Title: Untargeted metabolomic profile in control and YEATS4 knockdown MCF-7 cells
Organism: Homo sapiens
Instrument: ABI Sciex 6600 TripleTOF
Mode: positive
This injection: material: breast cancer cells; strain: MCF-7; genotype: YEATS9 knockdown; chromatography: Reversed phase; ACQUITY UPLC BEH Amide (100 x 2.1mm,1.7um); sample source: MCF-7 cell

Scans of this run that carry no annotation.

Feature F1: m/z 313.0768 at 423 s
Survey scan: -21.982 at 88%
strong (>30%): 114.056 132.072 136.937 156.032 160.064 193.962
medium (5-30%): 55.917 71.087 73.030 86.061

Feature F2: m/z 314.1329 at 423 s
strong (>30%): 97.055 182.081
medium (5-30%): 55.038 63.010 70.071 72.045 86.034 87.048 91.056 154.088

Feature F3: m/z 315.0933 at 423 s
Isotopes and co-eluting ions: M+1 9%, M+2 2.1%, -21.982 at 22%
strong (>30%): 315.092
medium (5-30%): 70.067 97.031 182.047 257.085
weak (<5%): 72.080 124.044 154.015 211.076 239.077

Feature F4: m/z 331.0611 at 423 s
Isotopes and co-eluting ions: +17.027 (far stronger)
strong (>30%): 70.068 98.986 123.061 129.106 157.100 181.072 207.054 225.058 244.175 315.097

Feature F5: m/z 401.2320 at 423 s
strong (>30%): 175.130 254.173 272.187
medium (5-30%): 70.068 102.058 157.114 158.098 245.127 383.222 384.197

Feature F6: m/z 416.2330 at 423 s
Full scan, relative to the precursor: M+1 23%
strong (>30%): 301.199
medium (5-30%): 70.066 129.108 130.098 147.117 155.089 185.101 186.133 204.137 213.094

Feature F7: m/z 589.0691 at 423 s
strong (>30%): 427.014
medium (5-30%): 84.083 147.116 258.157 276.168 286.162 301.204 314.147 329.033 416.244

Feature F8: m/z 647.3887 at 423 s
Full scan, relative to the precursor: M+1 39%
strong (>30%): 444.290 647.393
medium (5-30%): 129.105 290.263 329.232 346.053 348.095 427.014 532.314 589.313

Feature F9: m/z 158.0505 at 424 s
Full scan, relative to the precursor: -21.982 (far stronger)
strong (>30%): 70.064 72.086 83.063 84.059 93.047 98.979 110.075 111.081 112.080 142.100

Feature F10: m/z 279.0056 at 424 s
strong (>30%): 149.027
medium (5-30%): 57.070 201.054

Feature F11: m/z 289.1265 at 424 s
strong (>30%): 85.039 124.091 149.026 150.067 170.097 186.033 279.107
medium (5-30%): 57.047 70.069 109.077

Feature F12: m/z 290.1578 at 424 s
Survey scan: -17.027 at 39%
strong (>30%): 70.073 71.051 72.083 85.039 88.038 116.070 158.109 170.097 175.123 196.071

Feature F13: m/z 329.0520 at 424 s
strong (>30%): 98.986
medium (5-30%): 60.058 70.066 85.078 114.966 115.086 116.074 153.073 197.108 232.154

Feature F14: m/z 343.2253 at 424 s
strong (>30%): 72.083
medium (5-30%): 70.067 97.031 98.033 175.123
weak (<5%): 114.042 123.058 158.098 255.162

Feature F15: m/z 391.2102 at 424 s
strong (>30%): 57.068 72.083 98.033 149.029
medium (5-30%): 60.056 70.066 71.088 112.088 158.095 167.039

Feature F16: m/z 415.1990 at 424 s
strong (>30%): 129.106 149.026 209.102 318.150 415.204
medium (5-30%): 40.022 70.069 86.057 94.000 110.076

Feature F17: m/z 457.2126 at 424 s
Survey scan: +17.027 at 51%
strong (>30%): 52.983 70.067 110.076 133.066 156.085 167.084 213.096 227.105 235.147 342.150

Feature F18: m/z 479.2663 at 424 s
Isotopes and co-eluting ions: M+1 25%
strong (>30%): 276.180 479.268
medium (5-30%): 144.073 186.087 204.098 258.166 259.158 307.150 316.083 364.168

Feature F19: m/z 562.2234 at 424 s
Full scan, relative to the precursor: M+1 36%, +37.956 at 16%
strong (>30%): 126.057 133.061 204.098 276.175 324.096 341.116 364.101 479.268
medium (5-30%): 55.054 62.944

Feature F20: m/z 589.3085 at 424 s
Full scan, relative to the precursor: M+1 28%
strong (>30%): 427.008 589.309
medium (5-30%): 72.084 84.079 147.117 154.056 286.145 296.960 314.145 460.093

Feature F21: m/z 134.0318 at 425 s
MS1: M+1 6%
strong (>30%): 70.030 74.028
medium (5-30%): 43.019 64.927 88.042

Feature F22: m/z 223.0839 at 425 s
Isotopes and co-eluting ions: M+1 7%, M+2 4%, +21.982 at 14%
strong (>30%): 88.024
medium (5-30%): 134.031
weak (<5%): 56.049

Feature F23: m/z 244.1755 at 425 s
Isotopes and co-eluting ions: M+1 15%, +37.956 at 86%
strong (>30%): 60.046 70.066 84.083 88.024 134.029
medium (5-30%): 56.050 72.082 112.056 116.073 124.120

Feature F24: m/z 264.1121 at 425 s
strong (>30%): 59.061 88.024 134.029 160.046
medium (5-30%): 44.051 70.068 84.046 86.100 112.043 136.046

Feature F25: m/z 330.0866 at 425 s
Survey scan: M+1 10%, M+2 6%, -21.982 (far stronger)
strong (>30%): 84.082 201.040 255.052 285.062 312.076 313.057 330.084
medium (5-30%): 98.985 130.085 256.036

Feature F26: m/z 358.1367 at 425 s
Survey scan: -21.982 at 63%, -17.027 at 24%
strong (>30%): 70.069 123.056 129.109 143.036 147.114 243.114 244.178 341.103 358.135
medium (5-30%): 130.092

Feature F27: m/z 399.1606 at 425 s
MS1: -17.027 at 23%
strong (>30%): 97.031 102.058 136.064 250.105
medium (5-30%): 56.050 61.012 70.067 74.061 100.081 298.107

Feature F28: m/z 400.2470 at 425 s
strong (>30%): 400.247
medium (5-30%): 70.068 112.092 157.110 244.140 250.105 254.171 303.195 341.196 383.222

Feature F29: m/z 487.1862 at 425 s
strong (>30%): 70.067 129.108 226.123 326.192 416.244 470.247
medium (5-30%): 212.151 237.140 367.143 398.233

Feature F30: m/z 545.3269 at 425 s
strong (>30%): 487.279 545.326
medium (5-30%): 129.108 180.093 226.132 300.092 326.192 337.172 363.193 416.239

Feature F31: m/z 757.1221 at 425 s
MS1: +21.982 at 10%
strong (>30%): 604.060 757.115
medium (5-30%): 232.092 250.103 348.084 410.054 428.045 508.023 545.326 622.064

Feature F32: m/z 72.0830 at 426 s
strong (>30%): 40.907 42.036 42.297 43.019 44.017 46.802 54.483 56.016 66.188 68.593

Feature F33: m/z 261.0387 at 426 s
strong (>30%): 43.902 83.049 84.082 98.978 127.989 129.111 130.093 141.110 147.117 158.029

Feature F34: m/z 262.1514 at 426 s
strong (>30%): 84.083 86.098 184.975
medium (5-30%): 60.086 70.068 88.041 130.087 175.123 202.991 244.052

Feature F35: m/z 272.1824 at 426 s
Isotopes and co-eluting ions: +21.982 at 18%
strong (>30%): 70.068 153.072
medium (5-30%): 60.054 72.084 75.033 84.082 112.095 116.076 175.132 272.184

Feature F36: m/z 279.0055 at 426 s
strong (>30%): 149.029
medium (5-30%): 57.070 201.052
weak (<5%): 81.035 84.083

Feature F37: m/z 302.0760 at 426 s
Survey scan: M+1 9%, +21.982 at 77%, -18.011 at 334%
strong (>30%): 108.048 126.058 168.070 206.030
medium (5-30%): 84.047 98.061 109.030 138.058 149.029 150.060

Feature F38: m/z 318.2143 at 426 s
strong (>30%): 84.048 126.061 130.092 318.215
medium (5-30%): 60.082 98.063 168.070 171.075 206.038 214.084

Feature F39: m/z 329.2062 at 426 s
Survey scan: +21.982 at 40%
strong (>30%): 70.068 98.986 175.124
medium (5-30%): 60.057 115.088 116.074 127.096 153.074 155.084 197.112

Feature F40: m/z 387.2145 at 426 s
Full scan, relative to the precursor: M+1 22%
strong (>30%): 70.066 157.112 175.126 231.108 254.180 272.182 370.192 387.210
medium (5-30%): 93.130 112.088

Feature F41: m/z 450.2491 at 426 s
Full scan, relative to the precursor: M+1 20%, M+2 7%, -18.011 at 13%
strong (>30%): 331.114 450.249
medium (5-30%): 126.025 129.104 177.036 207.111 227.124 234.150 363.203 432.239

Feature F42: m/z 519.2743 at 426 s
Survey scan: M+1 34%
strong (>30%): 519.272
medium (5-30%): 136.064 140.090 191.085 234.113 314.174 347.041 414.225 450.243 502.252

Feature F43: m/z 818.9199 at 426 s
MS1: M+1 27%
strong (>30%): 818.911
medium (5-30%): 156.080 475.285 519.263
weak (<5%): 74.053 86.099 107.874 120.083 180.050 223.086

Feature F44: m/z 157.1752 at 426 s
strong (>30%): 83.064 84.065 94.052 111.080
medium (5-30%): 57.054 58.065 81.048 82.055 93.047 110.078

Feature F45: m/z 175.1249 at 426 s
strong (>30%): 70.066
medium (5-30%): 60.057 116.073
weak (<5%): 71.050 130.101

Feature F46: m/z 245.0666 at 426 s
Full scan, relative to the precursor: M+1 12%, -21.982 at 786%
strong (>30%): 70.067 112.055 142.038 184.083
medium (5-30%): 58.996 80.050 88.020 114.042 116.079 125.010

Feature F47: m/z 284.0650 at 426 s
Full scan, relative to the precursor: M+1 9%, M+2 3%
strong (>30%): 98.064 108.045 109.032 126.057 206.030
medium (5-30%): 81.035 84.046 110.073 150.062 168.070

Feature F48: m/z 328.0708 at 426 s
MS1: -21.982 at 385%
strong (>30%): 70.067 97.063 98.987 120.086 126.058 138.060 166.088 209.120 231.104 310.055

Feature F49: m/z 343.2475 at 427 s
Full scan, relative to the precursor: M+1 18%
strong (>30%): 72.083
medium (5-30%): 70.067 97.031 98.033 175.123
weak (<5%): 326.197

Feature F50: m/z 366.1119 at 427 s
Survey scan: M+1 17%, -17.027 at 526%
strong (>30%): 72.082 74.007 76.043 84.047 86.100 88.021 134.034 174.027 202.030 219.056

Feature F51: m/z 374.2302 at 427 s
strong (>30%): 374.232
medium (5-30%): 46.066 70.068 102.058 115.091 123.066 134.027 152.085 155.091 172.112

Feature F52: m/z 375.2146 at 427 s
strong (>30%): 70.064 132.074 137.120 158.098 173.092 175.121 201.092 209.108 251.122 269.123

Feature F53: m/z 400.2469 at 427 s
strong (>30%): 400.250
medium (5-30%): 70.066 97.033 110.075 112.089 244.138 251.109 254.176 255.160 383.208

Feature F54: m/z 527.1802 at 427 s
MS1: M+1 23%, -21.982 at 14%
strong (>30%): 527.177
weak (<5%): 53.983 70.066 145.055 163.069 213.098 223.086 347.117 365.118 467.152

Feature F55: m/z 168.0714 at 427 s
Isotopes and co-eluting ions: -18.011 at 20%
strong (>30%): 95.064 96.045
medium (5-30%): 59.052 68.050 71.044 94.075 99.875 106.038 107.047 108.046

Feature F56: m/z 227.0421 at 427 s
strong (>30%): 49.016 67.038 80.054 81.074 83.066 84.081 95.067 110.070 112.059 124.012

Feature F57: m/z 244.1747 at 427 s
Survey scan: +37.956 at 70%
strong (>30%): 70.067 84.083
medium (5-30%): 42.027 59.039 60.046 80.929 85.067 86.099 87.056 100.023

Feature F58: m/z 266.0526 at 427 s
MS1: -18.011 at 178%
strong (>30%): 70.069 98.061 100.077 108.043 122.075 123.080 126.057 136.066
medium (5-30%): 58.991 69.072

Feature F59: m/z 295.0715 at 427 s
strong (>30%): 116.018 140.022 149.024 156.016 162.029 174.027 186.024 192.039 213.040 214.032

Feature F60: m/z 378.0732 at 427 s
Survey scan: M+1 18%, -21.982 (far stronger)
strong (>30%): 98.025 145.994 156.081 166.081 167.052 177.064 179.112 184.142 221.065 249.022

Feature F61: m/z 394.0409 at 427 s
strong (>30%): 70.067 85.032 98.014 113.060 145.989 147.083 178.092 229.039 377.281 394.041

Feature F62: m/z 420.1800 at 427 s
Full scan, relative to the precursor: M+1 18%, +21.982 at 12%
strong (>30%): 104.109 258.121
medium (5-30%): 86.094 97.031 129.103 420.185
weak (<5%): 71.077 84.084 85.076 89.951

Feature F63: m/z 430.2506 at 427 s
strong (>30%): 70.064 115.088 129.113 184.078 209.863 244.182 258.116 370.057 412.223
medium (5-30%): 61.091

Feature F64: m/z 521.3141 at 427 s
strong (>30%): 129.101 228.178 521.308
medium (5-30%): 84.082 137.064 145.070 277.068 315.219 349.173 416.276

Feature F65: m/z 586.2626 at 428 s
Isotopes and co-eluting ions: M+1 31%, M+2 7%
strong (>30%): 180.093

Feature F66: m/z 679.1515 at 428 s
strong (>30%): 180.095
medium (5-30%): 123.060 136.062 324.066 378.078 415.041 522.069 539.112 540.088 557.092

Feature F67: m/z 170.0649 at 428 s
strong (>30%): 72.083 124.092
medium (5-30%): 70.068 81.048 83.062 96.073 97.078 109.082
weak (<5%): 56.049 95.064

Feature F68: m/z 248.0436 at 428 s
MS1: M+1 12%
strong (>30%): 72.083
medium (5-30%): 83.071 97.031 124.087 136.067 137.072
weak (<5%): 70.069 84.082 96.070 115.044

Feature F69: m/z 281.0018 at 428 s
strong (>30%): 70.069 72.084 118.929 147.959 149.029 150.034 151.035 179.954 193.966 221.023

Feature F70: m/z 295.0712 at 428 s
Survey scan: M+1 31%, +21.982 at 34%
strong (>30%): 74.019 98.061 99.014 113.999 116.020 156.018 174.023 192.038 214.024 241.045

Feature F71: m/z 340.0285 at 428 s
strong (>30%): 70.067 123.058 136.065 175.128 182.068
medium (5-30%): 84.046 112.092 130.056 178.941 304.162

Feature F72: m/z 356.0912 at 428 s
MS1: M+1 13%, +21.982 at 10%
strong (>30%): 76.043 84.046 124.011 130.056 181.032 227.039
medium (5-30%): 190.024 209.029 281.049 287.907

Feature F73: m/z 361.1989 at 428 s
strong (>30%): 76.039 123.059 136.065 181.037 195.079 214.958 251.071 296.098 344.165 361.195

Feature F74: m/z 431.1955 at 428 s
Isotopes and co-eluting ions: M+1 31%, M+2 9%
strong (>30%): 70.065 122.079 148.065 155.082 159.087 187.079 194.105 259.108 284.142 292.090

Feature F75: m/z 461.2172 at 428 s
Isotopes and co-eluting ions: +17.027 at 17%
strong (>30%): 70.068 175.128 290.162 304.174 461.221
medium (5-30%): 129.108 152.066 158.096 185.093 213.089

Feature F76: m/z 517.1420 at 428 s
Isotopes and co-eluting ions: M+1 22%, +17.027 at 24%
strong (>30%): 136.064 170.062 314.184 348.076
medium (5-30%): 40.965 54.039 189.068 217.131 290.160 461.272

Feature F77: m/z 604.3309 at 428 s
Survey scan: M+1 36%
strong (>30%): 604.326
weak (<5%): 51.964 129.104 136.062 209.871 314.184 348.087 401.214 517.285 587.305

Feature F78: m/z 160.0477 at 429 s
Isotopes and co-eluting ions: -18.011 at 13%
strong (>30%): 114.041
medium (5-30%): 40.984 44.984 55.056 56.050 68.053 70.073 81.063 86.010 100.081

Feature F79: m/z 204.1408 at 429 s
strong (>30%): 84.081
medium (5-30%): 69.035 80.053 85.036 96.045 97.031 98.063 108.048 114.044 138.056

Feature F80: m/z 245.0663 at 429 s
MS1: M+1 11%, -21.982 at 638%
strong (>30%): 70.067 80.051 85.087 112.053 142.038 156.020
medium (5-30%): 84.083 86.098 88.024 102.968

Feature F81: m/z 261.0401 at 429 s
strong (>30%): 69.034 70.067 84.081 85.032 97.029 98.988 109.033 110.980 141.108 171.977

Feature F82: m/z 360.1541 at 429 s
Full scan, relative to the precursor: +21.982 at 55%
strong (>30%): 70.068 185.107 245.119
medium (5-30%): 84.048 115.088 116.077 168.070 244.165 300.105 342.132

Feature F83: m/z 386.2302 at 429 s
strong (>30%): 56.983 70.071 84.047 110.073 135.033 136.064 136.933 245.119 253.104 369.206

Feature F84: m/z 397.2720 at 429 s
strong (>30%): 100.078
medium (5-30%): 136.067 213.133 250.103 352.210
weak (<5%): 72.044 88.085 97.034 110.008 123.061

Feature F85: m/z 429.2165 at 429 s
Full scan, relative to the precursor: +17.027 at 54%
strong (>30%): 45.903 70.067 98.072 100.078 111.957 136.064 137.066 156.060 227.105 332.166

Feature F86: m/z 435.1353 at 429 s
strong (>30%): 76.024 80.053 116.074 150.060 156.076 162.029 168.072 179.052 206.028 308.104

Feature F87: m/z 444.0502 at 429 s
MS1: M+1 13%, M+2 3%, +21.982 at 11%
strong (>30%): 152.062
weak (<5%): 97.033

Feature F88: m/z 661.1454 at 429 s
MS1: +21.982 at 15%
strong (>30%): 123.058 152.061 348.084
medium (5-30%): 97.029 136.066 247.112 343.133 415.061 423.111 428.072

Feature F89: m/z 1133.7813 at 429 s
strong (>30%): 247.094 272.177 297.164 470.256 488.257 497.301 498.285 568.347 661.147 661.335

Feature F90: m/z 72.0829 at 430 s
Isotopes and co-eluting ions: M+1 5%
strong (>30%): 41.001 42.037 42.223 42.984 44.050 55.058 56.051 61.893 62.047 72.082

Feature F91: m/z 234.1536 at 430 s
strong (>30%): 84.082 123.059
medium (5-30%): 45.035 56.050 80.049 83.050 101.065 111.048 155.077 173.085

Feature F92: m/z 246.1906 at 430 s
strong (>30%): 84.082 130.090
medium (5-30%): 60.082 67.055 69.069 75.057 86.099 123.063 141.105 189.167

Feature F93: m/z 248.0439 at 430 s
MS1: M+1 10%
strong (>30%): 72.082
medium (5-30%): 97.030 136.067
weak (<5%): 70.066 98.986 137.072

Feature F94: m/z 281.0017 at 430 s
strong (>30%): 70.068 72.082 117.070
medium (5-30%): 60.045 112.091 136.067 147.957 149.029 155.094 175.121

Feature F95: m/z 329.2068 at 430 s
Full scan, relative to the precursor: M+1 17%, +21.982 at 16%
strong (>30%): 70.067 98.985 127.092 175.121 329.206
medium (5-30%): 114.107 116.073 152.090 215.119 312.175

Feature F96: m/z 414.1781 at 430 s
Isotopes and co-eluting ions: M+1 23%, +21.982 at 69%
strong (>30%): 72.082 75.048 85.029 97.028 110.073 156.090 175.132 186.079 195.120 246.101

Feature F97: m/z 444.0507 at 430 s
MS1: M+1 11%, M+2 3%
strong (>30%): 152.062
medium (5-30%): 97.031

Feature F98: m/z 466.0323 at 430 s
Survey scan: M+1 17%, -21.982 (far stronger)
strong (>30%): 152.060 200.940
medium (5-30%): 126.060 127.059 171.121 174.040 216.999 223.143 235.004 296.965

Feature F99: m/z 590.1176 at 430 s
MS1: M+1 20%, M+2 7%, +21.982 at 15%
strong (>30%): 152.062 444.050
medium (5-30%): 461.088 572.132
weak (<5%): 248.087 443.085

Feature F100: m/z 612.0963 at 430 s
strong (>30%): 174.040 296.967 314.979 444.044 466.026
medium (5-30%): 152.069 200.940 248.087 421.115 590.163
